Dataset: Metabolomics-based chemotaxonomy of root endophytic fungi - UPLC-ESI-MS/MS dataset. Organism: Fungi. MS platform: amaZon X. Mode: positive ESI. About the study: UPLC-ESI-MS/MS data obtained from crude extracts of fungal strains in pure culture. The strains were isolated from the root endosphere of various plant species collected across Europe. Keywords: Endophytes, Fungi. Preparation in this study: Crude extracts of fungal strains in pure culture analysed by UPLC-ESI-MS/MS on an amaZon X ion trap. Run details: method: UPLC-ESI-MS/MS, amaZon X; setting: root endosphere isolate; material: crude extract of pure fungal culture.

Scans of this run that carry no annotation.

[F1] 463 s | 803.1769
<pre>
786.266   0.058
785.327   0.075
784.350   0.128
783.218   0.150
766.249   0.072
688.197   0.053
414.062   0.084
413.044   1.000
411.979   0.093
411.008   0.288
</pre>

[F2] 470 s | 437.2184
<pre>
418.928   0.067
407.990   0.061
406.982   0.134
390.991   0.093
377.111   0.071
303.985   0.145
303.084   0.111
302.919   1.000
266.022   0.088
258.772   0.067
</pre>

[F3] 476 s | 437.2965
<pre>
419.052   0.501
407.130   0.187
377.865   0.208
349.080   0.519
338.084   0.243
303.991   0.177
302.982   1.000
258.867   0.387
243.897   0.228
185.022   0.151
</pre>

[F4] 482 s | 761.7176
<pre>
745.167   0.048
743.335   0.053
599.266   0.044
577.202   0.069
576.203   0.294
575.194   1.000
391.005   0.045
389.935   0.110
388.951   0.861
226.998   0.046
</pre>

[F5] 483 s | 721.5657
<pre>
704.295   0.867
703.295   1.000
702.220   0.404
517.101   0.984
516.631   0.302
498.979   0.614
498.282   0.227
354.773   0.239
336.958   0.366
313.009   0.249
</pre>

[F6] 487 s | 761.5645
<pre>
743.316   0.223
742.430   0.099
742.191   0.135
718.098   0.151
576.080   0.151
575.173   0.948
414.096   0.088
389.920   0.134
388.973   1.000
357.116   0.086
</pre>

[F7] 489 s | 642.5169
<pre>
625.193   0.342
624.247   1.000
623.346   0.215
614.205   0.099
611.255   0.098
593.812   0.147
468.893   0.133
412.055   0.226
326.998   0.108
316.025   0.127
</pre>

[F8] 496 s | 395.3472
<pre>
378.043   0.129
339.022   0.025
252.069   0.026
228.015   0.061
226.986   1.000
220.022   0.028
191.846   0.104
190.991   0.696
166.991   0.058
132.101   0.028
</pre>

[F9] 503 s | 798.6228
<pre>
781.516   0.375
781.182   0.533
780.362   0.820
779.304   0.559
680.165   0.484
613.073   0.512
612.155   1.000
594.118   0.435
513.010   0.345
511.947   0.350
</pre>

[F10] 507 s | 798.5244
<pre>
781.313   0.558
780.349   1.000
779.306   0.179
762.222   0.107
702.221   0.146
594.129   0.174
553.080   0.111
552.158   0.127
534.064   0.146
486.949   0.151
</pre>

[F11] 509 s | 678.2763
<pre>
660.280   0.637
659.201   0.257
650.283   0.326
565.165   0.366
497.130   1.000
479.029   0.632
473.102   0.537
455.022   0.284
366.942   0.323
312.980   0.259
</pre>

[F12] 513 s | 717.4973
<pre>
699.384   0.033
657.328   0.044
655.229   0.043
555.179   0.030
533.060   0.048
532.140   0.205
531.130   0.770
471.095   0.031
345.980   0.138
344.962   1.000
</pre>

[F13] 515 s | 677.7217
<pre>
660.303   0.176
659.240   0.413
498.178   0.176
497.178   0.832
472.988   1.000
454.973   0.317
337.137   0.215
336.895   0.195
328.965   0.172
312.994   0.286
</pre>

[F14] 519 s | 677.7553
<pre>
661.391   0.357
659.455   0.345
659.108   0.556
658.224   0.558
497.174   0.834
473.041   1.000
336.282   0.370
294.943   0.672
292.056   0.333
229.164   0.401
</pre>

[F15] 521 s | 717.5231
<pre>
701.399   0.299
699.215   0.355
633.209   0.264
597.210   0.200
576.336   0.233
546.233   0.204
531.207   0.378
475.209   0.204
369.045   0.195
344.980   1.000
</pre>

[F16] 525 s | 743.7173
<pre>
725.412   0.029
581.244   0.027
577.191   0.045
576.177   0.224
575.207   1.000
557.170   0.047
515.097   0.037
389.970   0.130
388.949   0.676
370.917   0.038
</pre>

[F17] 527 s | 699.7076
<pre>
540.268   0.065
532.315   0.065
532.072   0.232
531.113   1.000
528.280   0.075
509.181   0.068
500.273   0.063
346.032   0.117
344.965   0.674
232.931   0.061
</pre>

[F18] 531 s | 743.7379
<pre>
726.486   0.234
724.117   0.233
715.281   0.175
643.272   0.154
576.202   0.379
575.203   1.000
557.235   0.215
523.272   0.169
519.835   0.196
388.987   0.970
</pre>

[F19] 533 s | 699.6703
<pre>
682.297   1.000
681.607   0.478
681.228   0.902
680.730   0.482
663.196   0.469
542.983   0.481
441.084   0.494
419.272   0.510
356.977   0.816
337.020   0.483
</pre>

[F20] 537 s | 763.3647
<pre>
746.252   0.437
745.377   0.248
743.406   0.231
583.202   1.000
582.806   0.219
560.201   0.215
559.033   0.963
541.105   0.384
355.012   0.265
337.006   0.266
</pre>

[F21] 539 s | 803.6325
<pre>
786.236   0.119
785.381   0.290
784.219   0.173
743.261   0.146
618.278   0.135
617.199   0.628
566.370   0.090
508.199   0.092
432.036   0.092
430.967   1.000
</pre>

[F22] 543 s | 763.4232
<pre>
746.185   1.000
744.333   0.848
743.513   0.975
730.310   0.576
727.210   0.610
630.309   0.727
582.934   0.758
541.080   0.626
505.742   0.616
499.030   0.663
</pre>

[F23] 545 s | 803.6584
<pre>
786.297   0.724
785.374   0.565
784.240   0.365
743.336   0.343
645.393   0.335
617.164   0.695
616.392   0.332
509.100   0.438
475.132   0.304
430.937   1.000
</pre>

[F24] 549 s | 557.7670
<pre>
540.310   0.437
539.317   0.705
522.377   0.345
521.300   1.000
504.298   0.089
503.285   0.270
487.222   0.093
429.248   0.076
419.129   0.116
355.137   0.083
</pre>

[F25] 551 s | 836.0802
<pre>
817.535   1.000
816.256   0.590
800.389   0.625
799.618   0.577
799.336   0.445
781.571   0.471
663.022   0.373
575.358   0.401
461.137   0.709
365.241   0.487
</pre>

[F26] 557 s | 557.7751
<pre>
540.184   0.689
539.161   0.375
538.389   1.000
521.236   0.603
520.249   0.523
502.186   0.354
354.852   0.809
337.088   0.955
186.947   0.915
169.081   0.699
</pre>

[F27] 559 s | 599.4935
<pre>
581.285   0.038
483.088   0.037
414.999   0.037
414.038   0.234
413.081   1.000
397.078   0.036
396.068   0.211
395.064   0.957
227.020   0.176
209.002   0.065
</pre>

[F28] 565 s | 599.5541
<pre>
538.251   0.042
537.243   0.189
415.077   0.039
414.072   0.216
413.055   1.000
396.080   0.191
395.075   0.907
351.107   0.074
227.028   0.177
209.040   0.069
</pre>

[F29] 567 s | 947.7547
<pre>
785.512   0.165
762.370   0.301
761.413   0.811
582.263   0.120
581.282   0.429
576.195   0.279
575.206   1.000
395.088   0.161
389.992   0.168
389.010   0.929
</pre>

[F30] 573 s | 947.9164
<pre>
785.483   0.170
762.388   0.309
761.414   0.783
582.293   0.121
581.260   0.344
576.213   0.269
575.208   1.000
395.056   0.122
390.040   0.154
388.992   0.758
</pre>

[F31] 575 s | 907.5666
<pre>
890.406   0.483
889.447   0.970
703.268   0.661
685.297   0.905
541.194   0.718
523.212   0.567
517.125   0.971
499.148   0.625
372.994   0.550
355.030   1.000
</pre>

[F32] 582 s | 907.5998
<pre>
890.387   0.316
889.426   0.762
685.326   0.390
541.106   0.385
523.179   0.508
517.138   1.000
499.113   0.881
373.022   0.322
355.061   0.560
337.107   0.372
</pre>

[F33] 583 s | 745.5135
<pre>
728.349   0.317
727.342   0.943
542.218   0.203
541.204   0.786
524.166   0.228
523.181   1.000
415.038   0.120
373.044   0.621
355.052   0.739
337.095   0.560
</pre>

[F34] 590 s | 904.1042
<pre>
841.572   0.091
718.333   0.236
717.381   0.724
582.255   0.185
581.243   0.482
532.131   0.231
531.161   1.000
395.036   0.095
345.958   0.097
344.982   0.507
</pre>

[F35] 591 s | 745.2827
<pre>
728.245   0.215
727.412   0.853
727.098   0.444
725.285   0.252
559.134   0.242
541.196   0.566
524.257   0.234
523.158   1.000
355.013   0.451
337.096   0.475
</pre>

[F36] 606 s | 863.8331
<pre>
846.405   0.220
845.388   0.525
684.319   0.280
683.298   1.000
659.268   0.189
641.302   0.121
473.072   0.203
372.929   0.136
354.964   0.115
337.071   0.124
</pre>

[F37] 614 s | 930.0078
<pre>
763.395   0.083
762.330   0.381
761.415   1.000
577.238   0.022
576.202   0.132
575.204   0.312
564.328   0.026
563.280   0.112
390.029   0.078
388.995   0.364
</pre>

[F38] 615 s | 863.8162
<pre>
847.408   0.334
846.379   0.602
845.337   0.931
684.268   1.000
683.167   0.741
682.449   0.247
659.317   0.310
455.184   0.240
373.025   0.285
337.125   0.308
</pre>

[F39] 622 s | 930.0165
<pre>
763.343   0.086
762.380   0.356
761.416   1.000
760.409   0.077
759.373   0.055
576.168   0.070
575.207   0.245
563.250   0.083
390.029   0.073
388.968   0.417
</pre>

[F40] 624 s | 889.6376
<pre>
871.374   0.325
720.340   0.172
719.350   0.758
718.407   0.275
709.306   0.201
523.125   0.267
517.151   1.000
505.141   0.236
499.062   0.454
336.955   0.163
</pre>

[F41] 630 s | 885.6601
<pre>
883.626   1.000
867.331   0.168
866.544   0.129
866.050   0.152
717.349   0.959
675.428   0.152
555.138   0.178
531.093   0.750
517.866   0.116
344.927   0.322
</pre>

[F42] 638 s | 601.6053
<pre>
583.249   0.068
575.254   0.062
574.243   0.361
573.251   1.000
489.119   0.229
488.064   0.924
460.112   0.147
342.062   0.071
340.995   0.424
328.989   0.069
</pre>

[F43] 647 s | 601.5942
<pre>
582.241   0.094
574.330   0.435
573.272   1.000
488.077   0.988
460.116   0.102
396.903   0.184
343.049   0.096
342.099   0.094
340.912   0.350
329.022   0.099
</pre>

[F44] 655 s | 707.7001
<pre>
689.244   0.143
688.204   0.198
625.056   0.251
624.002   0.167
506.241   0.119
414.045   0.270
413.010   1.000
411.992   0.138
352.938   0.131
335.040   0.166
</pre>

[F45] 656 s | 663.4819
<pre>
645.353   0.997
644.461   0.849
644.296   0.995
630.022   0.850
620.085   0.919
580.168   1.000
557.209   0.861
521.147   0.690
373.090   0.729
267.929   0.717
</pre>

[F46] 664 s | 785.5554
<pre>
723.432   0.193
613.430   0.155
600.271   0.349
599.282   0.945
582.249   0.178
581.229   1.000
414.082   0.204
412.990   0.695
395.998   0.223
395.075   0.627
</pre>

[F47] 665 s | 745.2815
<pre>
727.451   1.000
725.338   0.653
541.176   0.463
523.182   0.926
463.078   0.551
372.701   0.521
370.904   0.285
355.049   0.574
337.015   0.511
336.807   0.381
</pre>

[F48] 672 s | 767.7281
<pre>
765.530   0.090
601.305   0.065
600.275   0.309
599.320   1.000
564.259   0.127
563.232   0.359
414.057   0.150
413.104   0.418
396.038   0.063
395.065   0.299
</pre>

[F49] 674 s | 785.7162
<pre>
769.498   0.777
767.606   0.718
685.264   0.783
682.459   0.815
615.175   0.726
601.329   0.852
599.297   0.888
581.301   0.972
413.064   0.940
395.042   1.000
</pre>

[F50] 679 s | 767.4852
<pre>
765.513   0.926
651.298   0.089
600.280   0.286
599.294   1.000
597.297   0.103
564.289   0.116
563.243   0.387
413.098   0.328
396.018   0.066
395.041   0.273
</pre>

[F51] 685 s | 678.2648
<pre>
598.290   0.543
597.216   1.000
579.189   0.586
545.170   0.391
482.074   0.448
481.163   0.945
463.895   0.456
367.006   0.335
328.943   0.832
214.803   0.327
</pre>

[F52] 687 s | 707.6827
<pre>
589.272   0.042
588.333   0.159
587.352   0.417
503.146   0.071
484.272   0.039
414.022   0.205
413.036   1.000
353.131   0.046
351.058   0.040
226.904   0.053
</pre>

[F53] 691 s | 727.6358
<pre>
710.314   0.132
709.379   0.498
542.159   0.073
541.193   0.135
540.966   0.382
524.187   0.190
523.190   1.000
505.146   0.171
354.979   0.428
337.026   0.320
</pre>

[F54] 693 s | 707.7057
<pre>
688.307   0.091
588.330   0.095
587.285   0.172
504.192   0.090
503.160   0.190
414.110   0.173
413.067   1.000
353.029   0.057
317.027   0.061
227.047   0.047
</pre>

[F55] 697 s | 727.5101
<pre>
709.408   1.000
708.931   0.430
708.288   0.454
678.373   0.326
541.036   0.586
523.186   0.549
522.930   0.415
505.108   0.467
354.852   0.605
337.029   0.590
</pre>

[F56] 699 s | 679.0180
<pre>
677.432   1.000
659.242   0.066
599.231   0.131
598.219   0.290
597.110   0.137
473.191   0.053
463.032   0.070
462.035   0.057
366.926   0.064
334.999   0.049
</pre>

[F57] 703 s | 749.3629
<pre>
591.445   0.117
582.236   0.148
581.284   0.519
563.280   0.166
511.080   0.413
510.073   1.000
462.050   0.075
455.078   0.133
396.070   0.079
395.092   0.278
</pre>

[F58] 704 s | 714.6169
<pre>
697.359   0.373
696.815   0.063
696.362   1.000
695.573   0.031
695.332   0.067
694.509   0.046
666.411   0.034
641.339   0.268
640.349   0.423
639.933   0.036
</pre>

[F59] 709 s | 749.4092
<pre>
701.388   0.085
700.404   0.121
591.405   0.232
581.256   0.193
511.075   0.400
510.061   1.000
462.020   0.111
456.125   0.085
455.057   0.410
394.995   0.133
</pre>

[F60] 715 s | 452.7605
<pre>
314.269   0.022
313.193   0.272
312.216   1.000
311.292   0.034
310.138   0.103
184.066   0.039
172.090   0.081
</pre>

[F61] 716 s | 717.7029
<pre>
699.466   0.477
698.345   0.224
637.024   0.451
636.016   0.393
634.968   0.864
631.336   0.271
629.296   0.533
577.438   0.361
576.444   0.399
575.370   1.000
</pre>

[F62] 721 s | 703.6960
<pre>
686.321   0.196
685.358   0.363
616.330   0.118
615.301   0.278
576.216   0.244
575.258   1.000
573.265   0.192
563.247   0.143
391.013   0.221
335.053   0.134
</pre>

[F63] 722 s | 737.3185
<pre>
735.482   1.000
647.220   0.251
607.218   0.322
589.202   0.274
577.325   0.488
576.200   0.210
575.225   0.816
488.126   0.210
487.093   0.222
435.061   0.274
</pre>

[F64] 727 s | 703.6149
<pre>
686.407   0.662
685.365   0.967
616.289   0.384
615.292   0.983
575.226   1.000
574.224   0.342
573.224   0.628
563.281   0.567
559.239   0.277
391.030   0.297
</pre>

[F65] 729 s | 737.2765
<pre>
735.514   1.000
608.235   0.050
607.204   0.186
577.283   0.102
576.237   0.069
575.232   0.163
559.223   0.057
535.186   0.080
461.098   0.043
447.024   0.126
</pre>

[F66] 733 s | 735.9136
<pre>
647.297   0.479
623.249   0.310
607.253   0.278
575.279   0.289
563.251   1.000
545.177   0.215
535.129   0.315
447.041   0.411
434.980   0.245
411.072   0.340
</pre>

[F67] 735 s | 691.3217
<pre>
689.411   0.253
672.377   0.247
671.238   0.248
655.388   0.273
563.257   0.256
551.397   0.254
549.338   0.396
413.030   1.000
350.125   0.269
335.114   0.238
</pre>

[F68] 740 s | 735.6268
<pre>
648.261   0.465
647.312   1.000
635.189   0.503
634.186   0.454
619.263   0.310
565.167   0.357
563.238   0.821
535.137   0.308
477.128   0.371
435.055   0.333
</pre>

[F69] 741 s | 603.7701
<pre>
587.439   0.598
585.244   1.000
584.208   0.433
559.300   0.543
521.061   0.535
461.158   0.393
447.009   0.342
419.082   0.397
376.997   0.337
292.999   0.854
</pre>

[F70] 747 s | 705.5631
<pre>
688.440   0.152
687.387   0.337
577.164   0.085
576.261   0.401
575.238   1.000
563.192   0.080
533.202   0.131
463.135   0.115
391.018   0.162
335.076   0.127
</pre>

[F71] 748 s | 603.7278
<pre>
537.117   0.561
521.080   0.608
487.116   0.832
448.116   0.643
429.080   0.830
419.053   1.000
409.147   0.595
346.959   0.541
292.978   0.621
202.928   0.611
</pre>

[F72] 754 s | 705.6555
<pre>
688.426   0.076
687.383   0.245
577.264   0.134
576.209   0.333
575.223   1.000
563.386   0.188
561.253   0.128
533.198   0.092
463.074   0.063
335.037   0.062
</pre>

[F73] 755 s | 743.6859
<pre>
725.307   0.078
603.403   0.156
602.466   0.117
601.466   0.326
464.980   0.054
464.195   0.083
464.059   0.294
463.116   1.000
461.103   0.071
354.999   0.056
</pre>

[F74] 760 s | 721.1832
<pre>
639.071   0.413
609.320   0.512
592.269   0.426
591.223   1.000
573.226   0.318
560.230   0.586
559.200   0.498
549.317   0.276
449.052   0.284
447.109   0.286
</pre>

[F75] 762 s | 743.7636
<pre>
725.469   0.074
663.236   0.063
613.175   0.095
602.446   0.090
601.387   0.184
489.132   0.092
464.102   0.285
463.096   1.000
433.044   0.066
355.018   0.138
</pre>

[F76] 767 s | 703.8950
<pre>
686.407   0.153
685.386   0.390
616.285   0.382
615.285   1.000
597.325   0.135
585.278   0.104
573.304   0.145
503.160   0.105
502.284   0.219
463.125   0.167
</pre>

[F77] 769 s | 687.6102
<pre>
670.402   0.605
669.408   1.000
667.584   0.386
631.382   0.285
600.289   0.349
599.333   0.967
575.283   0.723
558.265   0.266
557.290   0.240
518.213   0.281
</pre>

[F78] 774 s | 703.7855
<pre>
685.391   0.389
616.293   0.216
615.269   0.610
576.257   0.323
575.257   1.000
573.310   0.171
557.255   0.141
463.081   0.210
435.034   0.150
407.070   0.172
</pre>

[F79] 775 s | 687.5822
<pre>
670.444   0.270
669.390   0.631
667.513   0.636
599.322   0.508
598.292   0.346
597.313   0.494
560.219   0.269
559.246   1.000
557.300   0.271
556.263   0.281
</pre>

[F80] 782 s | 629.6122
<pre>
613.383   0.091
612.314   0.326
611.323   1.000
541.198   0.086
502.160   0.162
501.154   0.257
500.190   0.158
499.239   0.056
334.980   0.075
316.996   0.119
</pre>

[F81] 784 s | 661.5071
<pre>
579.172   0.354
561.210   0.411
533.267   0.572
532.137   0.357
531.242   0.421
517.244   0.297
489.218   1.000
488.173   0.493
407.069   0.406
391.119   0.351
</pre>

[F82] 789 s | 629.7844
<pre>
613.403   0.188
612.367   0.602
611.352   1.000
513.120   0.110
501.141   0.612
499.243   0.104
344.928   0.103
335.075   0.106
333.998   0.107
317.106   0.102
</pre>

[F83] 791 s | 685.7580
<pre>
669.498   0.187
668.460   0.149
667.640   0.649
666.581   1.000
649.618   0.090
603.094   0.107
599.310   0.083
558.288   0.122
557.237   0.376
516.264   0.083
</pre>

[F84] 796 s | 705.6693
<pre>
687.385   0.361
618.338   0.385
617.324   1.000
578.266   0.207
577.294   0.545
576.287   0.356
575.263   0.921
557.258   0.180
519.235   0.180
463.053   0.703
</pre>

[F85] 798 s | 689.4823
<pre>
672.365   0.550
671.459   1.000
602.318   0.407
601.286   0.691
560.349   0.362
559.293   0.848
549.173   0.263
536.132   0.388
535.214   0.731
519.206   0.317
</pre>

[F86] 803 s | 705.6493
<pre>
703.472   0.105
687.418   0.135
617.284   0.130
578.293   0.397
577.244   1.000
576.300   0.135
575.240   0.492
559.310   0.101
463.032   0.132
447.052   0.218
</pre>

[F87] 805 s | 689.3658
<pre>
671.416   0.266
670.374   0.382
669.365   0.682
600.347   0.365
599.309   1.000
561.283   0.340
559.259   0.465
558.271   0.410
557.233   0.368
391.077   0.245
</pre>

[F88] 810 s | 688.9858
<pre>
669.375   0.186
599.242   0.226
561.215   0.264
560.266   0.424
559.215   1.000
557.143   0.183
545.176   0.157
518.182   0.146
515.173   0.219
459.065   0.154
</pre>

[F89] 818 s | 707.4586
<pre>
705.536   0.534
690.356   0.379
689.391   0.453
578.247   0.485
577.231   0.538
519.249   0.548
519.090   0.489
504.257   1.000
449.076   0.357
353.036   0.460
</pre>

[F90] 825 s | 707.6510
<pre>
689.431   0.039
579.232   0.068
578.228   0.372
577.279   1.000
560.302   0.086
559.275   0.186
527.241   0.029
448.014   0.058
447.036   0.113
435.000   0.073
</pre>

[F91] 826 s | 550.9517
<pre>
507.272   0.071
505.219   0.242
480.272   0.062
379.117   0.153
300.147   0.056
299.029   0.084
298.311   1.000
295.114   0.096
284.931   0.081
270.209   0.168
</pre>

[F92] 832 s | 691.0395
<pre>
689.456   1.000
673.394   0.073
672.355   0.063
671.338   0.225
561.238   0.175
560.226   0.170
559.253   0.729
518.144   0.070
407.086   0.065
319.016   0.092
</pre>

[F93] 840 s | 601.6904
<pre>
584.615   0.153
557.492   0.349
557.347   0.469
545.242   0.276
533.117   0.232
519.899   1.000
476.070   0.443
379.053   0.373
349.990   0.304
348.990   0.179
</pre>

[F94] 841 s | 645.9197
<pre>
627.447   0.766
601.294   1.000
565.252   0.682
564.391   0.376
562.934   0.506
490.428   0.672
464.115   0.423
344.991   0.501
332.985   0.451
255.147   0.409
</pre>

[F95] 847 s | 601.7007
<pre>
521.115   0.485
517.866   1.000
470.961   0.500
433.143   0.231
347.114   0.376
335.145   0.256
290.958   0.329
265.080   0.190
259.146   0.391
218.771   0.338
</pre>

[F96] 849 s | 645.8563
<pre>
596.319   0.526
565.297   0.863
563.157   1.000
561.272   0.427
422.709   0.424
391.058   0.668
388.958   0.539
379.022   0.426
333.084   0.838
236.897   0.454
</pre>

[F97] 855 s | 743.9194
<pre>
681.460   0.035
658.116   0.034
603.209   0.027
464.083   0.353
463.096   1.000
448.178   0.028
447.023   0.028
432.928   0.042
411.088   0.034
354.986   0.102
</pre>

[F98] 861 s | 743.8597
<pre>
726.482   0.103
675.392   0.148
663.273   0.059
643.147   0.086
543.251   0.280
517.091   0.068
515.225   0.072
464.021   0.403
463.095   1.000
355.021   0.107
</pre>

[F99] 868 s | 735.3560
<pre>
733.569   0.288
655.191   0.220
654.256   1.000
653.912   0.228
653.100   0.443
561.261   0.218
520.186   0.451
519.223   0.190
502.274   0.274
501.142   0.204
</pre>

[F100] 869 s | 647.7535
<pre>
567.242   0.211
566.164   0.250
565.271   0.771
537.241   0.696
535.201   0.271
519.204   0.306
392.160   0.172
391.079   0.447
336.116   0.166
335.055   1.000
</pre>

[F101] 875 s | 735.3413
<pre>
733.673   0.193
733.383   0.167
716.420   0.330
699.436   0.229
673.384   0.161
665.679   0.156
655.337   0.683
654.332   1.000
651.375   0.134
244.928   0.286
</pre>

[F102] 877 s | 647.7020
<pre>
628.488   0.331
519.250   0.634
398.899   1.000
392.117   0.569
391.165   0.524
390.965   0.627
390.204   0.322
349.992   0.312
335.076   0.925
332.971   0.340
</pre>

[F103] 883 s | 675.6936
<pre>
657.428   0.129
608.303   0.083
593.201   0.085
592.269   0.124
542.193   0.290
541.215   1.000
420.034   0.094
418.937   0.719
405.991   0.115
262.925   0.085
</pre>

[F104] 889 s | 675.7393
<pre>
657.296   0.494
656.428   0.755
629.397   0.438
593.215   0.614
541.224   1.000
505.204   0.581
420.928   0.728
358.991   0.522
299.084   0.667
262.989   0.643
</pre>

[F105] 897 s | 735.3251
<pre>
733.532   0.392
656.296   0.336
655.277   0.510
654.335   1.000
653.955   0.306
653.255   0.491
607.397   0.427
548.241   0.408
533.209   0.323
403.188   0.620
</pre>

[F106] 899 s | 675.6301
<pre>
617.209   0.397
594.124   0.465
587.349   0.399
541.235   1.000
523.209   0.589
513.178   0.427
503.276   0.447
465.053   0.717
359.053   0.595
211.210   0.514
</pre>

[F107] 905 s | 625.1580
<pre>
623.479   1.000
605.394   0.120
587.429   0.133
507.085   0.262
443.206   0.270
426.143   0.473
425.178   0.561
421.053   0.239
398.952   0.168
288.897   0.126
</pre>

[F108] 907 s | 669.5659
<pre>
651.609   1.000
651.275   0.401
619.397   0.524
581.491   0.376
552.241   0.501
491.209   0.370
476.334   0.616
462.942   0.827
284.993   0.365
270.897   0.390
</pre>

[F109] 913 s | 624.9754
<pre>
623.431   1.000
437.960   0.110
437.095   0.167
423.084   0.181
418.991   0.156
370.084   0.127
316.866   0.194
304.085   0.129
300.802   0.108
270.803   0.140
</pre>

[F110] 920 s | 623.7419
<pre>
541.089   0.693
501.026   1.000
496.085   0.458
479.178   0.756
467.491   0.360
453.334   0.469
448.241   0.345
438.241   0.496
418.991   0.361
286.959   0.647
</pre>

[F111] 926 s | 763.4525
<pre>
760.444   0.347
683.265   0.449
682.329   1.000
681.948   0.304
548.198   0.348
547.086   0.234
531.221   0.227
530.248   0.331
529.270   0.609
413.099   0.256
</pre>

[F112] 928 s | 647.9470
<pre>
631.285   0.250
630.395   0.447
629.397   0.889
566.212   0.383
565.209   0.346
560.199   0.302
559.280   0.855
519.175   0.423
518.202   1.000
335.112   0.284
</pre>

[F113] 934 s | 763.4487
<pre>
725.741   0.733
717.474   0.654
683.491   0.502
682.522   0.408
680.533   1.000
679.428   0.586
616.522   0.467
515.054   0.523
451.213   0.470
451.022   0.383
</pre>

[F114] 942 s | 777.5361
<pre>
775.647   0.450
695.278   1.000
677.365   0.392
661.428   0.494
633.391   0.798
612.584   0.605
475.147   0.569
432.915   0.620
421.116   0.361
390.929   0.380
</pre>

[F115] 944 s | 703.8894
<pre>
685.415   0.079
621.355   0.121
571.320   0.071
570.262   0.325
569.255   1.000
563.127   0.063
419.983   0.201
418.990   0.816
284.885   0.092
263.035   0.138
</pre>

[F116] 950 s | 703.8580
<pre>
684.553   0.525
645.584   0.251
570.307   0.454
569.442   0.935
563.471   1.000
532.241   0.260
531.053   0.264
511.231   0.318
419.124   0.276
418.873   0.625
</pre>

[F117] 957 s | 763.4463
<pre>
745.428   0.181
683.308   0.405
682.427   1.000
681.370   0.250
681.158   0.178
631.366   0.113
548.147   0.115
505.200   0.133
433.023   0.152
248.960   0.119
</pre>

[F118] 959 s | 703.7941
<pre>
662.803   0.397
621.279   0.529
581.116   0.494
569.187   0.972
531.250   1.000
493.122   0.700
467.272   0.440
446.022   0.411
419.027   0.654
280.923   0.630
</pre>
